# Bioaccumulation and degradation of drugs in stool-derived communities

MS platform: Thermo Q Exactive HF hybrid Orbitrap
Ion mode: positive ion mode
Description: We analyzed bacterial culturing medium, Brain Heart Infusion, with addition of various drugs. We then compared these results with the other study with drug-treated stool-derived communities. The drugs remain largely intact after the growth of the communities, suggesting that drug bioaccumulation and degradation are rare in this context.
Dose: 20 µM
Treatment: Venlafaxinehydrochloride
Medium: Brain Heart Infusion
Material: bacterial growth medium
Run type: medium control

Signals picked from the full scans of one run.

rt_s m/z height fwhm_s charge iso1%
98 379.1065 3.7e5 7 - -
99 244.1182 3.7e5 16 - -
99 244.1310 3.7e5 7 - -
99 315.1705 3.5e5 11 - -
99 354.1344 3.2e6 3 1 15
99 220.0832 1.1e6 5 - -
99 227.1501 1.1e6 5 - -
99 119.0354 9.2e5 8 - -
99 285.1440 6.7e5 4 - -
99 158.0925 6.1e5 4 - -
99 181.9883 5.3e5 15 - -
99 116.1072 5.2e5 13 - -
99 352.1730 4.7e5 4 - -
99 166.0725 4.1e5 3 - -
99 97.0764 3.1e6 3 1 6
99 155.0816 2.6e6 6 1 10
99 113.1076 9.2e5 8 - -
99 171.1128 8.9e5 6 - -
99 340.1691 8.1e5 3 - -
99 179.1179 7.8e5 13 - -
99 115.0868 7.8e5 5 - -
99 267.1703 7.3e5 7 - -
99 223.1159 6.8e5 5 - -
99 221.0756 6.3e5 5 - -
99 99.0556 5.8e5 5 - -
99 189.1135 5.3e5 8 - -
99 253.1549 5.2e5 4 - -
99 415.1976 5.1e5 4 - -
99 168.1020 4.0e5 4 - -
99 146.0965 4.0e5 6 - -
99 192.1020 3.7e5 5 - -
99 208.0694 3.4e5 2 - -
100 169.0609 2.4e6 4 1 8
100 379.1727 1.9e6 2 - -
100 136.0338 1.2e6 3 - -
100 136.0923 1.0e6 3 - -
100 281.0332 6.5e5 4 - -
100 302.1711 6.2e5 10 - -
100 541.1233 5.9e5 4 - -
100 457.2657 5.1e5 8 - -
100 211.0901 3.7e5 4 - -
100 257.0360 3.6e5 2 - -
100 229.1183 2.1e6 8 - -
100 258.1351 1.8e6 2 - -
100 241.0618 1.4e6 3 - -
100 217.1184 1.1e6 10 - -
100 264.1377 9.1e5 4 - -
100 175.1190 6.1e5 7 - -
100 377.1004 5.7e5 2 - -
100 147.1130 5.0e5 4 - -
100 134.0713 3.7e5 5 - -
101 278.1136 2.9e6 5 1 16
101 113.0348 1.9e6 4 - -
101 175.0018 1.2e6 3 - -
101 128.0820 1.2e6 4 - -
101 345.0016 1.1e6 4 - -
101 245.0769 1.1e6 4 - -
101 340.0228 6.4e5 3 - -
101 216.1019 5.1e5 4 - -
101 355.1183 4.5e5 2 - -
101 381.0493 4.3e5 4 - -
101 322.1258 3.7e5 3 - -
101 119.0163 3.6e5 3 - -
101 543.0660 3.4e5 2 - -
101 213.1234 1.7e6 10 - -
101 118.1229 1.6e6 5 - -
101 295.0664 1.4e6 2 - -
101 236.9706 1.1e6 4 - -
101 277.9971 6.3e5 4 - -
101 188.1645 4.7e5 8 - -
101 194.0813 4.3e5 8 - -
101 114.0663 2.1e6 1 - -
101 225.1598 9.3e5 7 - -
101 486.1765 9.3e5 3 - -
101 133.0610 3.4e5 4 - -
102 111.0555 3.3e6 15 - -
102 102.1029 3.0e6 4 - -
102 120.0558 3.0e6 4 - -
102 138.0429 2.7e6 4 - -
102 182.1038 1.7e6 3 - -
102 137.0393 1.3e6 4 - -
102 137.0168 1.1e6 4 - -
102 170.0924 1.0e6 4 - -
102 137.0763 8.5e5 3 - -
102 302.1137 7.3e5 4 - -
102 274.2742 7.1e5 9 - -
102 237.0967 7.1e5 3 - -
102 297.1457 6.6e5 2 - -
102 137.0547 6.1e5 2 - -
102 221.1285 5.2e5 7 - -
102 451.1608 4.4e5 2 - -
102 188.0918 3.8e5 13 - -
102 195.1229 3.7e5 17 - -
102 207.1128 3.5e5 5 - -
102 146.0713 3.2e6 4 1 8
102 254.1234 2.1e6 4 - -
102 116.1436 2.1e6 11 - -
102 144.0808 2.0e6 3 - -
102 284.1395 1.7e6 6 - -
102 61.0402 1.5e6 7 - -
102 137.0507 1.3e6 3 - -
102 458.0621 1.0e6 2 - -
102 259.0792 9.4e5 3 - -
102 282.1548 8.8e5 3 - -
102 163.0601 8.0e5 2 - -
102 161.1074 7.0e5 3 - -
102 95.0495 5.8e5 4 - -
102 257.1498 5.7e5 6 - -
102 152.0706 4.5e5 4 - -
102 195.0989 4.4e5 1 - -
102 260.1856 4.2e5 4 - -
102 236.1504 4.1e5 2 - -
102 210.1351 4.0e5 3 - -
102 178.0728 3.9e5 4 - -
102 101.0342 3.4e5 2 - -
103 100.1124 1.9e6 6 - -
103 67.0264 3.9e6 5 - -
103 110.0203 3.4e6 14 - -
103 363.0498 2.4e6 6 - -
103 136.0757 1.3e6 3 - -
103 319.1614 1.0e6 2 - -
103 296.0328 7.5e5 7 - -
103 269.3381 6.8e5 5 - -
103 163.0866 6.6e5 3 - -
103 185.1286 6.4e5 5 - -
103 67.2761 6.0e5 4 - -
103 156.1384 4.9e5 12 - -
103 222.0850 4.7e5 5 - -
103 521.1186 3.7e5 2 - -
103 114.0877 3.8e6 2 - -
103 350.1558 1.1e6 2 - -
103 229.0972 1.0e6 7 - -
103 213.1345 7.2e5 4 - -
103 145.0608 6.8e5 2 - -
103 87.0921 5.3e5 4 - -
103 130.0500 4.9e5 5 - -
103 193.0643 4.3e5 5 - -
103 369.0319 3.8e5 3 - -
104 114.0598 4.1e6 4 - -
104 160.1080 2.3e6 4 - -
104 216.0855 1.9e6 36 - -
104 114.0915 1.3e6 32 - -
104 213.0869 1.2e6 4 - -
104 144.1131 9.2e5 3 - -
104 266.8782 5.9e5 2 - -
104 301.1547 5.8e5 6 - -
104 128.1071 3.0e6 4 - -
104 522.1031 2.4e6 3 1 19
104 201.0870 1.4e6 3 - -
104 313.1619 1.1e6 3 - -
104 467.1997 1.1e6 3 - -
104 209.1283 7.0e5 5 - -
105 98.5124 2.6e6 16 - -
105 158.0271 1.3e6 33 - -
105 589.1194 1.2e6 4 - -
105 245.1284 7.8e5 6 - -
105 635.1610 7.3e5 3 - -
105 67.2771 5.2e5 4 - -
105 534.1036 4.7e5 4 - -
105 368.0288 2.6e6 7 - -
105 113.7258 1.5e6 4 - -
105 302.5214 7.0e5 3 - -
105 125.1074 5.6e5 3 - -
105 230.1441 3.4e6 4 - -
105 435.0821 2.7e6 2 - -
105 440.1082 1.1e6 3 - -
105 268.0212 1.1e6 2 - -
105 195.1605 8.7e5 4 - -
105 100.0873 5.6e5 2 - -
106 186.1237 8.2e5 4 - -
106 89.5072 6.1e5 3 - -
106 136.0481 1.4e6 4 - -
106 60.0643 1.2e6 4 - -
106 127.0867 1.1e6 4 - -
106 261.1447 9.5e5 11 - -
107 213.9909 7.3e5 3 - -
107 180.1018 4.6e5 2 - -
107 215.0931 4.5e6 47 - -
107 89.0423 3.3e6 3 - -
107 292.1291 9.8e5 3 - -
107 255.0173 9.8e5 4 - -
107 181.9882 6.1e5 8 - -
107 102.0916 3.3e6 4 - -
107 106.0688 3.0e6 4 - -
107 186.9809 6.2e5 6 - -
108 312.1915 1.9e6 3 - -
108 164.0567 6.3e5 3 - -
109 60.0814 2.1e6 3 - -
109 273.1445 6.8e5 3 - -
109 188.1281 4.7e6 6 - -
109 104.4053 4.6e6 3 - -
109 103.8104 4.2e6 3 - -
109 207.2068 3.5e6 3 - -
109 81.0339 2.5e6 3 - -
109 112.0870 9.3e5 4 - -
109 247.1189 7.8e5 3 - -
109 146.9804 7.1e5 8 - -
109 97.9691 1.0e6 4 - -
109 141.0006 8.9e5 33 - -
109 148.1139 8.6e5 4 - -
